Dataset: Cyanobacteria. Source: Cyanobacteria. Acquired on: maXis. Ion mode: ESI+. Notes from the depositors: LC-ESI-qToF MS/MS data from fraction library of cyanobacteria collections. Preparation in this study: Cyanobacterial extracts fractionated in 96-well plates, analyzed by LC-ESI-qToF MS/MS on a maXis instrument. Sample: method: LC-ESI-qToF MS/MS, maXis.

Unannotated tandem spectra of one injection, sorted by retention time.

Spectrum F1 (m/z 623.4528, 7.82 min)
313.2669 = 11
461.2183 = 11
473.1938 = 14
494.3396 = 14
517.2589 = 13
519.9626 = 12
535.2791 = 11
540.9540 = 12
561.2490 = 100
562.2488 = 35
563.2622 = 22
573.2460 = 16
574.2469 = 19
621.4183 = 16

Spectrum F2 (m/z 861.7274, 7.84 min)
505.1920 = 48
515.3331 = 41
519.2956 = 48
520.2990 = 66
523.2665 = 54
552.2851 = 47
609.2898 = 100
703.4014 = 64
717.3683 = 48
717.4192 = 75
736.3918 = 50
743.4368 = 68
759.4085 = 50
827.4937 = 64

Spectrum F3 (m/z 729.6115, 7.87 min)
187.0541 = 49
199.1544 = 55
232.0284 = 52
256.2096 = 52
265.1073 = 47
315.1711 = 46
332.0782 = 61
333.1668 = 46
347.1397 = 47
347.2101 = 49
360.1714 = 48
405.2444 = 100
521.2059 = 47
727.5254 = 58

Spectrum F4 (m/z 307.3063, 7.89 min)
189.8239 = 48
220.8855 = 52
220.9358 = 65
259.2430 = 100
260.2418 = 51
287.2336 = 58
305.1547 = 78
305.2489 = 34
305.7242 = 71

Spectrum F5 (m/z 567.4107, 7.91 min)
226.9532 = 51
358.1474 = 47
390.2153 = 41
422.2264 = 44
451.2278 = 56
476.2238 = 61
477.2718 = 48
479.2071 = 56
479.2379 = 52
503.2437 = 56
523.2655 = 100
537.0744 = 41
539.2665 = 41
549.2443 = 86

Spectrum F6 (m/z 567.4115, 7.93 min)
301.1078 = 40
362.9294 = 50
374.3056 = 40
430.9131 = 64
432.9180 = 50
435.2129 = 50
449.2348 = 59
450.2331 = 51
460.7315 = 43
523.2683 = 100
524.2650 = 40
525.2730 = 44
534.4260 = 45
538.2571 = 42

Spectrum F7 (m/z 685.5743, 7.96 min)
177.1136 = 76
201.0575 = 75
202.1140 = 75
267.1203 = 90
309.1957 = 78
333.0151 = 80
506.6879 = 90
536.2725 = 98
541.2219 = 78
552.3472 = 78
573.2755 = 92
592.3730 = 95
631.7668 = 78
660.2156 = 100

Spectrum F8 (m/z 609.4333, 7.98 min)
476.2213 = 54
477.2278 = 39
485.2335 = 27
503.2438 = 28
504.2487 = 31
515.2439 = 34
521.2476 = 32
531.2381 = 73
549.2493 = 47
550.2556 = 100
551.2594 = 44
559.2333 = 63
591.2606 = 64
592.2634 = 30

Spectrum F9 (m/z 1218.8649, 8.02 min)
123.0376 = 7
226.9473 = 8
228.8699 = 6
270.9715 = 7
378.8976 = 7
457.8883 = 7
559.2147 = 7
609.2724 = 100
610.2720 = 49
611.2758 = 18
745.3566 = 8
853.4678 = 7
968.9352 = 7
1076.8213 = 6

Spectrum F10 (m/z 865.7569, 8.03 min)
371.1623 = 30
373.1076 = 27
413.2029 = 28
519.3023 = 27
521.3095 = 35
529.2549 = 35
536.2276 = 23
593.3238 = 36
629.4298 = 23
653.3497 = 27
705.4037 = 34
759.4728 = 28
830.5084 = 25
863.5150 = 100

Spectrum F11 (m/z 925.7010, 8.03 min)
226.9477 = 10
271.0809 = 9
365.2116 = 10
577.2088 = 14
583.2555 = 13
605.7172 = 12
615.7823 = 10
665.3033 = 10
677.9819 = 10
767.3508 = 22
879.4004 = 10
922.0101 = 100
923.0181 = 26
924.0237 = 10

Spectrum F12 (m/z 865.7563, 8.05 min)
385.1857 = 40
413.2234 = 49
441.2093 = 43
443.1891 = 35
541.3053 = 35
625.3196 = 35
627.3296 = 52
665.3478 = 36
666.3465 = 36
705.4258 = 83
706.4330 = 44
717.3667 = 43
830.5222 = 35
863.5150 = 100

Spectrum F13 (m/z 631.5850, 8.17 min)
143.0828 = 37
147.1140 = 40
158.9633 = 35
188.0988 = 37
205.1212 = 31
226.9474 = 39
295.1110 = 33
325.2735 = 39
346.2377 = 36
391.1958 = 35
430.9104 = 35
478.0790 = 31
628.9163 = 31
629.4036 = 100

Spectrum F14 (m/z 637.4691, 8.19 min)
135.0543 = 7
221.1198 = 8
456.2553 = 8
476.2184 = 8
517.2560 = 15
533.2534 = 16
546.2570 = 9
548.2739 = 9
549.2473 = 9
561.2496 = 100
562.2499 = 38
563.2620 = 9
564.2691 = 8
621.7363 = 9

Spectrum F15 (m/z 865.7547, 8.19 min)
226.9528 = 50
230.1421 = 34
457.2036 = 39
553.2512 = 37
553.3053 = 43
595.3071 = 37
622.3192 = 36
649.3171 = 100
650.3243 = 46
679.4149 = 46
719.4062 = 68
737.4077 = 60
779.4329 = 41
863.5102 = 59

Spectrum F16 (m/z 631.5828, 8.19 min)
158.9657 = 32
196.1288 = 34
203.0513 = 100
241.1613 = 33
269.0918 = 34
299.1440 = 34
342.8471 = 32
362.9235 = 35
438.8928 = 40
561.2418 = 57
611.4257 = 46
612.4542 = 31
613.3978 = 47
629.3945 = 90

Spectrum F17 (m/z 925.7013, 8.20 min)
97.0281 = 10
174.0190 = 10
226.9505 = 12
250.9104 = 10
280.9966 = 9
285.1071 = 10
295.2167 = 9
603.4766 = 11
649.2712 = 10
768.3795 = 10
789.9750 = 16
922.0063 = 100
923.0175 = 37
924.0372 = 12

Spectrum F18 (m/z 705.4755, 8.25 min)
186.1203 = 94
237.0452 = 84
264.1573 = 81
340.1818 = 69
439.2186 = 87
466.5385 = 69
485.2229 = 88
588.2853 = 71
607.4331 = 78
641.7047 = 81
670.9047 = 72
672.4361 = 100
679.1913 = 78
701.3917 = 72

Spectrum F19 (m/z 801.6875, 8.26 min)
185.0402 = 59
226.9526 = 43
525.3145 = 46
539.2769 = 50
552.2812 = 42
591.3174 = 44
673.3956 = 59
687.8368 = 47
715.4069 = 47
755.4385 = 100
773.8782 = 41
783.4627 = 44
784.4633 = 52
799.4595 = 99

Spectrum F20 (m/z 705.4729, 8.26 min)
158.9584 = 100
221.1350 = 53
226.9495 = 86
301.1714 = 52
309.1934 = 55
400.2080 = 57
407.0233 = 51
454.2820 = 58
463.3596 = 53
495.5728 = 64
523.3918 = 55
580.4026 = 51
673.4738 = 56
703.4619 = 52

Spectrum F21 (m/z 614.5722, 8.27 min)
288.9199 = 20
313.2764 = 17
381.0002 = 22
478.2273 = 18
480.2309 = 31
490.2102 = 17
502.2166 = 17
522.2635 = 16
551.2976 = 18
557.2372 = 20
561.2404 = 19
593.2601 = 20
611.2809 = 100
612.2844 = 34

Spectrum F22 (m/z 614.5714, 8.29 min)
459.2205 = 13
477.2331 = 16
479.2284 = 16
480.2428 = 22
488.2252 = 14
533.2419 = 22
534.2454 = 13
561.2465 = 13
562.2392 = 16
593.2645 = 34
594.2601 = 22
610.2773 = 16
611.2769 = 100
612.2787 = 74

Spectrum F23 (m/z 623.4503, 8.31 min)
476.2192 = 37
477.2256 = 48
503.2433 = 51
515.2398 = 51
531.2386 = 83
532.2427 = 52
533.2515 = 36
549.2486 = 54
550.2572 = 100
551.2637 = 98
552.2663 = 38
559.2328 = 79
605.2720 = 60
606.2784 = 36

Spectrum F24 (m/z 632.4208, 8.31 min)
185.0431 = 34
226.9481 = 36
511.2433 = 27
537.2266 = 74
538.2311 = 53
539.2344 = 27
556.2495 = 35
572.2329 = 30
581.2102 = 76
587.2643 = 27
613.2430 = 67
613.4067 = 44
629.4019 = 28
632.4172 = 100

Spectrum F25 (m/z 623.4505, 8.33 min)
476.2196 = 40
485.2312 = 30
503.2437 = 69
515.2383 = 54
531.2386 = 100
532.2405 = 67
533.2532 = 53
549.2475 = 51
550.2537 = 86
551.2635 = 81
552.2704 = 45
559.2316 = 77
560.2350 = 41
605.2747 = 54

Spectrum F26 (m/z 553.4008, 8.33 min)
109.1126 = 76
117.0693 = 88
175.9536 = 68
268.1627 = 74
283.2860 = 61
319.0347 = 70
325.2304 = 68
349.1124 = 61
350.8921 = 71
419.1848 = 67
420.1907 = 100
524.7578 = 73
550.2605 = 61
551.2504 = 62

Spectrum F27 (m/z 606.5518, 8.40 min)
164.9184 = 22
187.1505 = 21
190.1182 = 22
303.3056 = 21
332.9583 = 22
493.2192 = 23
521.2649 = 30
531.2368 = 57
559.2337 = 100
560.2390 = 34
577.2363 = 49
591.2619 = 89
592.2606 = 51
603.3602 = 25

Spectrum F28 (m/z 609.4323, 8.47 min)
284.9722 = 34
460.2453 = 38
485.2324 = 49
503.2387 = 38
504.2352 = 62
513.2250 = 34
531.2412 = 100
532.2449 = 41
549.2449 = 51
550.2568 = 84
559.2344 = 72
578.2570 = 34
591.2584 = 35
607.4199 = 34

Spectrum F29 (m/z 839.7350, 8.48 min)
301.0906 = 30
385.1775 = 25
415.1544 = 30
479.2247 = 33
497.3047 = 44
569.3293 = 41
597.3714 = 24
611.3616 = 25
639.4128 = 37
681.4140 = 80
735.4658 = 53
805.5002 = 100
806.5080 = 32
821.5038 = 29

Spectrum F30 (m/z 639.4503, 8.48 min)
451.2126 = 73
465.2284 = 67
466.2269 = 94
493.2575 = 49
503.2432 = 55
509.2242 = 47
521.2565 = 45
537.2418 = 49
538.2560 = 89
539.2558 = 100
540.2706 = 45
565.2428 = 42
636.3882 = 49
637.2880 = 43

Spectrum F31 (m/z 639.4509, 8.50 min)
422.2414 = 28
451.2093 = 46
465.2256 = 37
466.2329 = 36
492.2155 = 21
493.2554 = 27
521.2556 = 27
522.2587 = 24
523.2393 = 27
538.2581 = 100
539.2614 = 46
540.2664 = 25
565.2469 = 67
566.2450 = 50

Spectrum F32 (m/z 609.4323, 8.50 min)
277.1834 = 46
462.2210 = 49
476.2196 = 70
477.2324 = 49
485.2300 = 70
486.2184 = 56
489.2272 = 46
515.2440 = 58
517.2131 = 46
531.2392 = 100
532.2457 = 67
550.2573 = 97
551.2590 = 71
591.2556 = 53

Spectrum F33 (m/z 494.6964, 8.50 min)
165.0225 = 59
189.0381 = 59
197.9325 = 57
223.0496 = 78
226.9483 = 100
228.0516 = 59
235.1367 = 72
313.2744 = 65
348.1496 = 58
368.2181 = 61
443.7194 = 62
455.7870 = 75
471.1941 = 61
491.7558 = 62

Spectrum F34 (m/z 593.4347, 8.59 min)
448.2209 = 8
459.2152 = 8
460.2229 = 11
461.2311 = 21
462.2341 = 13
491.2395 = 6
492.2542 = 12
505.2222 = 15
533.2551 = 100
534.2574 = 37
535.2610 = 10
561.2523 = 6
564.2326 = 12
565.2372 = 7

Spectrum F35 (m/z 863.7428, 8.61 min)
226.9523 = 32
313.2691 = 35
315.1047 = 63
373.1097 = 35
497.2997 = 33
569.3242 = 44
570.3246 = 34
664.4144 = 27
665.3906 = 100
666.3766 = 37
667.3899 = 30
829.5063 = 31
831.5446 = 27
859.5053 = 25

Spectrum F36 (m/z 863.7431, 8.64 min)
226.9505 = 26
315.1076 = 42
415.1541 = 25
419.1854 = 22
497.3120 = 22
569.3216 = 34
624.3810 = 34
665.3893 = 100
666.4049 = 21
706.4197 = 21
707.4236 = 34
817.4721 = 30
818.4792 = 23
831.5318 = 23

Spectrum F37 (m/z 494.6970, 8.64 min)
98.9798 = 66
243.2880 = 65
277.1635 = 66
288.9145 = 71
364.6530 = 82
366.1468 = 91
370.2021 = 78
371.1828 = 68
424.8997 = 66
429.9138 = 71
444.7425 = 74
452.8140 = 96
457.3276 = 100
492.7621 = 82

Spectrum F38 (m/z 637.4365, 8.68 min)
487.2130 = 4
491.2426 = 27
492.2479 = 24
501.2274 = 16
502.2322 = 5
503.2084 = 6
505.2554 = 9
506.2639 = 7
535.2326 = 9
550.2574 = 100
551.2598 = 45
552.2657 = 11
563.2291 = 14
564.2323 = 5

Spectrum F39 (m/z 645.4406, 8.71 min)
461.2788 = 10
511.2468 = 14
537.2255 = 100
538.2288 = 55
554.2297 = 16
555.2367 = 15
557.2095 = 11
572.2378 = 21
581.2188 = 30
582.2271 = 11
601.2791 = 30
625.4391 = 14
627.2583 = 18
628.2554 = 12

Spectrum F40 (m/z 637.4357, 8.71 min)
314.2048 = 12
491.2441 = 50
492.2424 = 21
501.2201 = 27
502.2320 = 18
504.2203 = 12
505.2573 = 16
506.2587 = 11
535.2342 = 21
550.2571 = 100
551.2592 = 59
552.4346 = 13
563.2263 = 21
565.2687 = 13

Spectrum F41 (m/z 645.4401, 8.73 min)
133.1072 = 19
212.0513 = 18
236.1350 = 19
285.1668 = 19
301.2107 = 24
508.1810 = 29
537.2256 = 100
538.2440 = 36
555.2338 = 23
557.2843 = 28
584.4044 = 22
602.2780 = 18
625.4432 = 21
628.2606 = 18

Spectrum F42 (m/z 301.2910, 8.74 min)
125.0962 = 40
135.1557 = 35
141.1610 = 35
185.8834 = 37
201.1843 = 41
233.1120 = 43
235.1304 = 37
239.2364 = 38
240.2389 = 100
251.1250 = 40
258.2522 = 62
259.1516 = 40
259.2541 = 44
276.2565 = 85

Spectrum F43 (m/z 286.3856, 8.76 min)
112.0834 = 27
120.0825 = 27
136.0361 = 31
165.1707 = 31
171.1590 = 27
220.9376 = 54
221.9306 = 27
243.8842 = 27
284.2912 = 100

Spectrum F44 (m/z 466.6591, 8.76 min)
129.0706 = 82
203.9425 = 72
264.9361 = 87
283.1779 = 69
300.9181 = 78
310.8315 = 83
313.1968 = 67
330.9196 = 70
336.3418 = 76
369.1858 = 96
385.1927 = 100
423.2361 = 82
427.6935 = 85
463.7775 = 67

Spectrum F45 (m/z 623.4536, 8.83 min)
460.2242 = 73
485.2255 = 44
503.2403 = 45
515.2467 = 64
531.2402 = 100
539.4513 = 40
549.2491 = 69
550.2524 = 85
551.2673 = 98
559.2355 = 77
605.2787 = 99
606.2746 = 56
620.4120 = 43
621.3553 = 42

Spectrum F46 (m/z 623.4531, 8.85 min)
448.1806 = 37
476.2155 = 42
477.2219 = 45
485.2314 = 36
486.2138 = 37
493.2690 = 38
499.2071 = 33
532.2404 = 56
550.2562 = 100
551.2643 = 42
560.2292 = 35
583.3938 = 53
584.3984 = 40
605.2680 = 65

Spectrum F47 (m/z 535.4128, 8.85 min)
434.2458 = 22
435.2513 = 45
436.2607 = 27
447.2143 = 81
448.2201 = 22
460.2223 = 21
461.2292 = 20
463.2856 = 21
478.2621 = 22
506.2299 = 35
507.2739 = 100
508.2783 = 62
517.2624 = 26
533.2486 = 44

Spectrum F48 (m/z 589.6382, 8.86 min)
191.0977 = 13
257.1149 = 15
259.2042 = 18
331.2268 = 13
333.2468 = 14
448.1848 = 14
459.2118 = 18
460.2251 = 14
461.2330 = 36
512.7510 = 15
533.2543 = 100
534.2594 = 21
585.8812 = 19
586.4014 = 15

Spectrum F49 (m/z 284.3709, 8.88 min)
102.0898 = 68
121.1006 = 63
122.1099 = 67
158.1584 = 84
162.9966 = 95
165.1655 = 100
218.9910 = 65
264.9132 = 61
265.2631 = 81
267.1134 = 70
268.1224 = 67
277.2029 = 75
282.2844 = 84

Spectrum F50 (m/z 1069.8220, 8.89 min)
533.2556 = 4
534.2610 = 8
535.2690 = 100
536.2709 = 55
537.2750 = 11
538.2847 = 3

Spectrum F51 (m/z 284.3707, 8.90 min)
95.0854 = 95
135.1184 = 82
139.1199 = 100
167.1400 = 60
168.1421 = 60
194.0852 = 64
235.1239 = 79
251.1236 = 71
263.1606 = 69
265.1688 = 73
265.2466 = 71
268.9633 = 74
282.2774 = 69
282.7857 = 68

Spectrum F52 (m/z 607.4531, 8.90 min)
161.0539 = 16
447.2130 = 25
460.2229 = 32
461.2289 = 20
462.2383 = 23
492.2666 = 16
506.2207 = 18
507.2319 = 16
519.2347 = 27
533.2535 = 100
534.2568 = 55
535.2690 = 87
536.2709 = 59
605.4007 = 18

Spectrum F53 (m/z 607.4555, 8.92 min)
447.2144 = 13
459.2176 = 8
460.2219 = 16
461.2307 = 19
462.2365 = 15
487.2454 = 6
488.2377 = 7
505.2215 = 6
506.2326 = 8
519.2368 = 11
533.2537 = 100
534.2565 = 44
535.2684 = 46
536.2712 = 26

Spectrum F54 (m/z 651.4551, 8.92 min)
177.0945 = 11
322.2963 = 10
488.2176 = 15
491.2395 = 66
492.2454 = 23
501.2272 = 27
505.2570 = 11
519.2330 = 19
535.2286 = 40
550.2584 = 100
551.2572 = 58
563.2250 = 36
580.2717 = 10
648.4420 = 10

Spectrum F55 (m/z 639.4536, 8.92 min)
465.2265 = 13
480.2571 = 11
485.2297 = 10
531.2360 = 18
533.2433 = 8
549.2502 = 19
550.2595 = 18
560.2381 = 8
565.2413 = 40
566.2419 = 13
571.3885 = 9
579.2523 = 11
605.2632 = 9
637.2996 = 100

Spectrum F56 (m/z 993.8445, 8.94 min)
259.0742 = 20
466.5294 = 26
477.1552 = 38
478.1582 = 27
659.3625 = 30
731.3802 = 24
774.4941 = 19
865.4946 = 30
866.4920 = 30
906.5234 = 20
947.5339 = 100
948.5319 = 46
949.5355 = 21
975.5668 = 27

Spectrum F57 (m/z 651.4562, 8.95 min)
145.1026 = 10
308.8871 = 10
491.2420 = 37
492.2415 = 18
501.2293 = 15
503.2350 = 11
505.2918 = 13
524.2446 = 12
550.2568 = 100
551.2559 = 36
552.2703 = 15
563.0822 = 12
564.2302 = 25
649.4511 = 11

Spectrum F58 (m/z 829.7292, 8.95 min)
201.0334 = 58
269.0220 = 47
371.1647 = 52
385.1887 = 48
423.2025 = 55
469.2023 = 67
507.4030 = 88
519.2914 = 71
533.2620 = 45
578.3130 = 47
661.3877 = 63
701.4113 = 71
811.4891 = 100
812.5048 = 62

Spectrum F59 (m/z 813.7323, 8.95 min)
171.1352 = 36
185.1378 = 32
204.9207 = 36
226.9488 = 35
351.2443 = 39
417.2599 = 36
514.3690 = 35
519.2997 = 100
535.2884 = 52
637.4791 = 34
644.3294 = 34
797.5360 = 33
809.5344 = 36
811.5410 = 48

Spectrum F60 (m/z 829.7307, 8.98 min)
201.0371 = 38
301.0869 = 40
373.1080 = 36
429.1806 = 52
507.4029 = 35
519.2882 = 100
551.2836 = 44
591.3115 = 36
592.3165 = 45
633.3597 = 49
647.3738 = 55
701.4164 = 57
719.4329 = 39
783.4617 = 51
